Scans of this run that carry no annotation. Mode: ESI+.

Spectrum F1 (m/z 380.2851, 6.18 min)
# m, 8-33%
122.054	301.175	330.236	377.225	378.236
# s, above 33% of base peak
206.114	279.191	280.195	313.170	362.265

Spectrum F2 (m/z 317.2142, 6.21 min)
# m, 8-33%
121.099	161.093	163.082	199.111	283.229
# s, above 33% of base peak
122.096	163.110	219.096	284.199	315.222

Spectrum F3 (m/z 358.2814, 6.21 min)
# m, 8-33%
122.097	179.140	198.150	222.162	280.194	301.181	329.148	339.294
# s, above 33% of base peak
182.152	279.192

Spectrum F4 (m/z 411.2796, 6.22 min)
# m, 8-33%
159.086	199.092	301.177	365.256	382.230
# s, above 33% of base peak
240.098	364.224	383.269	396.249	397.282

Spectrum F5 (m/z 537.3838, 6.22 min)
# w, below 8%
278.901	279.098	282.172	326.036	373.180	403.226	520.790
# m, 8-33%
535.233
# s, above 33% of base peak
279.191	280.195

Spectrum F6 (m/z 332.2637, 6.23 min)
# m, 8-33%
111.120	138.116	177.165	207.164	260.954	281.139	283.102	301.236
# s, above 33% of base peak
121.064	138.090

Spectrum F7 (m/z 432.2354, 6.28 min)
# s, above 33% of base peak
226.951	228.108	288.908	318.206	354.238	363.144	375.093	384.281	389.268	404.293

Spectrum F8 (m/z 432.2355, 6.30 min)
# s, above 33% of base peak
119.088	221.149	226.951	305.083	335.183	350.787	354.239	355.665	363.140	392.269

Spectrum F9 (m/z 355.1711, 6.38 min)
# s, above 33% of base peak
164.080	200.057	247.241	249.108	250.106	265.248	279.192	280.199	319.188	353.265

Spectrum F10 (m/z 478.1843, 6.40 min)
# w, below 8%
238.072	302.128	368.351
# m, 8-33%
166.087	243.024	278.201	397.158	400.779	467.064
# s, above 33% of base peak
476.175

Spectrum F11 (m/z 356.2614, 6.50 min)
# s, above 33% of base peak
95.083	178.067	205.192	221.143	247.202	279.192	280.198	283.796	354.235	354.313

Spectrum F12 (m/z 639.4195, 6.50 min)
# s, above 33% of base peak
123.085	169.102	361.184	362.109	362.261	363.205	363.264	441.261	545.314	553.285

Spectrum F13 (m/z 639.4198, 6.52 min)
# m, 8-33%
299.185	310.208	343.151	443.161	551.883	635.939
# s, above 33% of base peak
226.951	362.266	363.241	363.271

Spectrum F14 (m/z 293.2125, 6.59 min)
# s, above 33% of base peak
100.101	158.966	217.193	226.954	239.093	241.200	256.935	259.201	273.214	277.217

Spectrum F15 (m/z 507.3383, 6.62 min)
# s, above 33% of base peak
200.100	214.115	216.100	243.117	282.908	301.181	320.038	421.208	434.879	478.190

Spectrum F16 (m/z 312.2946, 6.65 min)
# w, below 8%
170.153
# m, 8-33%
281.265
# s, above 33% of base peak
280.262

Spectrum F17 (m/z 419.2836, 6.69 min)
# s, above 33% of base peak
111.042	114.132	137.063	138.090	172.008	183.152	293.131	294.132	385.004	417.157

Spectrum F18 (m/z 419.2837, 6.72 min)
# s, above 33% of base peak
121.065	122.065	127.038	186.116	197.111	293.125	310.917	317.181	334.267	378.137

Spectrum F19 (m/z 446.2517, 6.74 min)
# s, above 33% of base peak
220.930	266.810	276.113	320.896	345.851	370.869	395.652	403.166	438.297	444.276

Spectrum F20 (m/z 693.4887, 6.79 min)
# s, above 33% of base peak
146.073	149.056	383.287	419.178	424.894	430.267	457.138	572.766	672.632	691.783

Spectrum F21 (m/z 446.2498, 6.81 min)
# m, 8-33%
226.946	229.008	240.137	243.947	363.147	375.240	380.160	443.022	443.353
# s, above 33% of base peak
444.225

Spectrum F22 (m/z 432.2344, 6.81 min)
# s, above 33% of base peak
90.981	151.017	200.022	203.102	235.124	299.983	334.268	371.049	429.315	430.321

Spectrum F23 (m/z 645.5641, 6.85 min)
# w, below 8%
195.115	336.137	336.278	348.279	360.237	420.195	424.900	564.106
# m, 8-33%
335.273
# s, above 33% of base peak
334.270

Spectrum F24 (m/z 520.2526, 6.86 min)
# s, above 33% of base peak
179.086	207.176	223.128	269.071	301.164	351.037	356.909	419.853	504.012	517.374

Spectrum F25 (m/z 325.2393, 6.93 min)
# s, above 33% of base peak
151.034	217.055	249.930	257.146	276.166	285.282	308.284	314.176	314.716	323.179

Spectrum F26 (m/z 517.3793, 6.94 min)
# s, above 33% of base peak
195.102	200.045	215.182	278.148	432.215	449.144	462.303	472.994	487.260	515.296

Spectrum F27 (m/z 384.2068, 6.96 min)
# s, above 33% of base peak
154.023	174.047	249.908	270.313	271.317	272.924	306.131	318.277	353.208	382.274

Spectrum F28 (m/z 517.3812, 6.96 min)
# s, above 33% of base peak
107.966	217.195	218.079	317.912	351.202	363.148	393.280	429.327	432.218	477.276

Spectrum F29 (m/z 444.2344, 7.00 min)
# s, above 33% of base peak
111.047	141.023	193.022	216.925	285.145	296.218	332.879	359.158	412.083	420.926

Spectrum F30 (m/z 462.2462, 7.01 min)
# s, above 33% of base peak
105.070	111.086	131.044	133.972	187.032	215.065	352.187	433.200	442.278	460.203

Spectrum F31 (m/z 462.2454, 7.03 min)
# m, 8-33%
170.030	221.153	301.334
# s, above 33% of base peak
235.204	273.184	346.955	357.918	385.169	460.200	460.262

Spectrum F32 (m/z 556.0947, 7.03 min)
# m, 8-33%
156.982	165.109	205.124	220.987	228.915	264.947	359.256	389.147	394.857
# s, above 33% of base peak
554.084

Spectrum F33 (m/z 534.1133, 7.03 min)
# m, 8-33%
199.965	276.883	295.906	503.071	534.109
# s, above 33% of base peak
278.881	280.881	500.079	502.075	504.074

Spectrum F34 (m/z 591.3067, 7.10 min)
# s, above 33% of base peak
240.097	249.153	267.177	364.150	396.730	430.317	522.149	543.545	555.921	576.350

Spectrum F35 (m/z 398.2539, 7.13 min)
# s, above 33% of base peak
129.067	152.075	207.101	207.167	283.263	288.928	301.147	356.157	360.160	394.445

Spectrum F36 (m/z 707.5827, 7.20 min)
# w, below 8%
349.289
# m, 8-33%
348.286	383.274
# s, above 33% of base peak
382.271

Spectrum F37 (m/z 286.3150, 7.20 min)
# m, 8-33%
110.117	193.107	197.223	217.195	229.090	260.110	267.197	268.295	284.289
# s, above 33% of base peak
284.333

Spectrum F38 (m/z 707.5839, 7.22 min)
# w, below 8%
349.288
# m, 8-33%
348.286	383.274
# s, above 33% of base peak
382.271

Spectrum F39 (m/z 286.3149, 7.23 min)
# w, below 8%
115.072	155.107	175.951
# m, 8-33%
133.100	137.094	217.197	243.114	249.159	269.299
# s, above 33% of base peak
284.328

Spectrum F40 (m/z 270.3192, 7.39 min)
# s, above 33% of base peak
179.963	224.925	228.963	233.181	240.094	248.902	251.199	260.094

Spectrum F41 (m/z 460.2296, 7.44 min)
# s, above 33% of base peak
127.031	128.952	151.076	155.026	189.091	204.020	222.031	279.195	349.068	414.211

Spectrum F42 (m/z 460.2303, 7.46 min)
# m, 8-33%
119.086	196.084	201.015	279.192	288.912	416.204	457.309	457.893
# s, above 33% of base peak
155.025	157.021

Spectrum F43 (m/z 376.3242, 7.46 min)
# s, above 33% of base peak
135.120	143.087	184.842	199.989	278.204	299.216	314.818	336.988	355.343	360.892

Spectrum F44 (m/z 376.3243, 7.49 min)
# s, above 33% of base peak
74.927	161.073	202.034	233.102	262.903	321.756	325.121	326.026	331.011	374.177

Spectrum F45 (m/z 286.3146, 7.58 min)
# m, 8-33%
135.119	141.941	149.098	188.956	219.931	254.128	262.735	268.301
# s, above 33% of base peak
284.288	284.324

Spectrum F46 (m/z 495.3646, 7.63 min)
# s, above 33% of base peak
203.108	226.952	246.853	254.844	270.327	288.918	312.270	362.923	428.132	460.290

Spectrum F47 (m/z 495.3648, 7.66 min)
# s, above 33% of base peak
158.963	288.918	294.942	362.929	364.181	406.258	409.852	493.249	493.293

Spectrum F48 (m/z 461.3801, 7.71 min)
# s, above 33% of base peak
86.910	155.026	156.038	157.049	167.072	204.022	270.143	279.189	354.301	380.429

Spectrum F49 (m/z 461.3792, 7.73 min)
# s, above 33% of base peak
155.024	221.173	279.184	302.115	374.304	392.310	399.219	402.188	415.299	416.223

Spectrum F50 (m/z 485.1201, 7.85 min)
# w, below 8%
236.059	253.219	279.201	288.921	418.875	421.112	482.322	482.430	482.946
# s, above 33% of base peak
485.113

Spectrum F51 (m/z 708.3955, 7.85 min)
# s, above 33% of base peak
135.055	207.067	237.112	345.167	362.921	385.154	409.163	494.269	556.808	609.272

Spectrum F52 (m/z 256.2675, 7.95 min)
# s, above 33% of base peak
99.046	102.094	116.105	117.087	119.088	147.114	178.985	189.090	198.191	233.926

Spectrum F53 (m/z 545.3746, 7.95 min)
# s, above 33% of base peak
135.000	166.080	210.082	212.118	258.888	285.848	316.852	363.342	432.247	456.879

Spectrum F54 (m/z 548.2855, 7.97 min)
# m, 8-33%
292.227	294.128
# s, above 33% of base peak
136.079	276.936	289.142	289.169	344.875	460.264	545.362	546.378

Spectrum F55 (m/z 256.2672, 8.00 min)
# s, above 33% of base peak
102.088	133.098	135.118	144.143	173.985	179.110	185.154	201.822	231.064	252.940

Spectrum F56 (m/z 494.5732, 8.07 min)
# w, below 8%
146.999	158.998	226.950	236.889	241.039	301.171	414.925	464.312
# m, 8-33%
288.923
# s, above 33% of base peak
494.567

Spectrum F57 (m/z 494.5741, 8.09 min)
# m, 8-33%
140.142	227.956	492.378
# s, above 33% of base peak
135.053	158.963	203.043	226.955	288.919	411.801	492.308

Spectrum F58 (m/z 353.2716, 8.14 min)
# s, above 33% of base peak
141.164	178.070	196.051	267.165	277.212	296.180	331.296	331.352	344.136	351.250

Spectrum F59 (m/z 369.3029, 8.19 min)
# s, above 33% of base peak
127.108	132.001	282.275	344.756	350.255

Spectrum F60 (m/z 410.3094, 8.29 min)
# s, above 33% of base peak
131.092	179.014	183.004	218.085	222.909	272.931	339.316	371.154	388.284

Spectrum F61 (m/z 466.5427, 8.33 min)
# m, 8-33%
205.158	280.999	283.055	423.289	444.675
# s, above 33% of base peak
236.059	295.266	351.198	353.266	354.264

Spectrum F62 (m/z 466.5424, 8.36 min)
# s, above 33% of base peak
242.925	261.264	268.102	328.182	353.269	375.850	397.238	412.201	438.869	464.767

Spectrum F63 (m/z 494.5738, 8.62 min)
# s, above 33% of base peak
158.961	220.931	221.162	226.948	270.313	288.924	367.185	422.341	424.906	457.327

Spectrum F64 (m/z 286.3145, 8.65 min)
# m, 8-33%
135.039	157.102	207.176	246.156	248.924	251.206	268.305
# s, above 33% of base peak
121.143	121.893	284.292

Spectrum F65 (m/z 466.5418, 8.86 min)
# s, above 33% of base peak
111.122	135.049	147.187	209.118	256.999	265.178	302.129	350.707	413.289	463.065

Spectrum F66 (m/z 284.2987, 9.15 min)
# s, above 33% of base peak
102.095	127.153	146.117	149.013	173.896	179.103	207.168	210.952	216.856	227.149

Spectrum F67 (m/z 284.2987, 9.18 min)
# w, below 8%
139.035	140.147	189.113	218.930	247.247	249.924	250.251	268.292	282.284
# s, above 33% of base peak
284.295

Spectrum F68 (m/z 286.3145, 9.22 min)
# w, below 8%
125.096	152.115	220.933	244.880	248.246	261.921	268.303	283.243	284.356
# s, above 33% of base peak
284.294

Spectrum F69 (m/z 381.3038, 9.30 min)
# m, 8-33%
127.110	131.152	239.232	285.768	321.160	336.856	340.310	364.033	379.253
# s, above 33% of base peak
109.099

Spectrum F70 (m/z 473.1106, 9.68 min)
# m, 8-33%
116.053	156.145	173.117	174.110	184.897	286.034	332.259	471.327
# s, above 33% of base peak
172.115	471.104

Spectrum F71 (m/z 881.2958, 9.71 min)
# w, below 8%
116.053	128.142	286.033	388.849
# m, 8-33%
172.115	474.105	475.098
# s, above 33% of base peak
471.104	472.108	473.102

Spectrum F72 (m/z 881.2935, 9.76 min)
# w, below 8%
155.973	185.132	405.825
# m, 8-33%
172.114	226.954	472.102	474.102	475.093
# s, above 33% of base peak
471.102	473.103

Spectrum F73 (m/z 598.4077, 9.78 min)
# s, above 33% of base peak
184.959	206.115	227.190	227.944	281.150	308.336	352.890	563.381	596.389	596.410

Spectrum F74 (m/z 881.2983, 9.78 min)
# m, 8-33%
128.142	172.113	226.949	286.031	472.103	474.104	678.770	879.531
# s, above 33% of base peak
471.104	473.102

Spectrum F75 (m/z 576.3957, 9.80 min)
# s, above 33% of base peak
226.948	236.097	306.894	371.158	438.362	442.873	444.867	543.333	573.447	574.399

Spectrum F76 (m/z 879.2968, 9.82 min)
# m, 8-33%
128.950	172.115	210.075	226.952	471.319	747.634	811.360
# s, above 33% of base peak
471.105	472.103	473.103

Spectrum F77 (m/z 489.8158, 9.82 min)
# s, above 33% of base peak
166.080	226.954	228.901	243.941	302.199	321.864	410.482	487.353	487.819	488.254

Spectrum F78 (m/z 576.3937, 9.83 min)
# s, above 33% of base peak
177.106	203.063	226.949	263.130	289.143	507.160	565.892	573.397	573.454	574.396

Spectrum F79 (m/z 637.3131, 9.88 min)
# m, 8-33%
550.293	635.144
# s, above 33% of base peak
226.951	362.922	430.913	559.269	560.281	619.290	620.305	634.148

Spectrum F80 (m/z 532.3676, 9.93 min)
# s, above 33% of base peak
133.062	186.049	226.954	362.931	380.286	465.846	496.318	521.358	521.860	521.897

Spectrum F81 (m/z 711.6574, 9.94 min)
# w, below 8%
548.975
# m, 8-33%
158.968	226.953	320.864	367.379	368.321	494.572	708.958	709.484
# s, above 33% of base peak
367.317

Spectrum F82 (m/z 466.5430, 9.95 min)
# s, above 33% of base peak
214.252	242.282	243.291	270.310	271.316	345.822	428.314	441.509	464.356	464.767

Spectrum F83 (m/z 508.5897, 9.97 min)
# s, above 33% of base peak
166.085	188.104	270.313	306.888	330.242	407.266	442.156	492.335	492.544	506.563

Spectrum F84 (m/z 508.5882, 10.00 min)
# w, below 8%
158.958	172.113	256.301	270.314	284.344	350.651	506.533
# m, 8-33%
373.209	499.859
# s, above 33% of base peak
508.583

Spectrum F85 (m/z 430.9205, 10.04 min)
# w, below 8%
90.977	107.960
# m, 8-33%
158.962	294.941	330.256	362.919	428.219	428.305	429.314
# s, above 33% of base peak
226.950

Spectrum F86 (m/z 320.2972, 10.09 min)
# s, above 33% of base peak
106.951	184.884	206.040	207.099	252.884	254.872	277.140	295.917	299.275	318.164

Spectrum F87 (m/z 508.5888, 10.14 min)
# s, above 33% of base peak
90.973	226.948	270.313	306.897	321.242	371.157	410.457	419.992	440.183	471.112

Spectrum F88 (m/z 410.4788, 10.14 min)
# s, above 33% of base peak
186.214	198.948	214.247	226.950	243.289	254.284	312.319	321.853	373.231	402.304

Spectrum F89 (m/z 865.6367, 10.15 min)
# s, above 33% of base peak
226.952	252.874	379.920	502.870	516.729	564.466	566.881	586.303	728.792	823.593

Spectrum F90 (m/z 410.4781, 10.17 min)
# s, above 33% of base peak
135.053	214.243	235.130	243.278	248.965	277.905	313.333	330.165	371.146	393.119

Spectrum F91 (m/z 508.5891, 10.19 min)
# s, above 33% of base peak
226.947	249.792	270.312	276.932	306.882	346.793	426.129	474.312	485.808	492.547

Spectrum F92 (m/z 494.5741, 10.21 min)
# s, above 33% of base peak
226.950	242.281	270.313	271.313	362.927	492.557

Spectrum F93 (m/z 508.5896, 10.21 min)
# s, above 33% of base peak
133.108	177.105	256.266	344.314	371.158	423.447	428.870	432.849	471.115	489.802

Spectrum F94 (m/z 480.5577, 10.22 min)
# s, above 33% of base peak
172.111	242.279	258.937	266.947	307.189	371.162	412.202	439.120	444.316	478.321

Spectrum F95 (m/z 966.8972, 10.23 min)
# w, below 8%
226.952
# m, 8-33%
495.298	495.569	496.305	496.570
# s, above 33% of base peak
494.565

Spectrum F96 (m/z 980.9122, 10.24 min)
# m, 8-33%
226.950	510.597	512.269	513.267	602.770	948.796	980.903
# s, above 33% of base peak
508.577	509.585	511.268

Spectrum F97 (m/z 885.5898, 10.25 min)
# w, below 8%
411.474	497.568
# m, 8-33%
226.953	410.475	413.266	494.561	495.567	496.302	497.304
# s, above 33% of base peak
495.298

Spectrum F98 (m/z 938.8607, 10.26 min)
# w, below 8%
413.268	430.909	469.553	498.890	538.752	872.789
# m, 8-33%
226.950	468.543
# s, above 33% of base peak
466.531	467.536

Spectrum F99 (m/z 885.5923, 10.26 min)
# m, 8-33%
411.480	413.266	414.257	496.563	818.864
# s, above 33% of base peak
410.467	494.564	495.299	495.568	496.298

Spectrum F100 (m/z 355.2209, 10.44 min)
# w, below 8%
102.090	165.033
# m, 8-33%
217.098	231.119	287.178	315.189	317.191	353.263
# s, above 33% of base peak
314.190	316.188

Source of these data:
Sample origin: Cyanobacteria
MS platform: maXis
Preparation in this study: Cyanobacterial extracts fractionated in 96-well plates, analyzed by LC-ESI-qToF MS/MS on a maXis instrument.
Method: LC-ESI-qToF MS/MS, maXis
Data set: Cyanobacteria
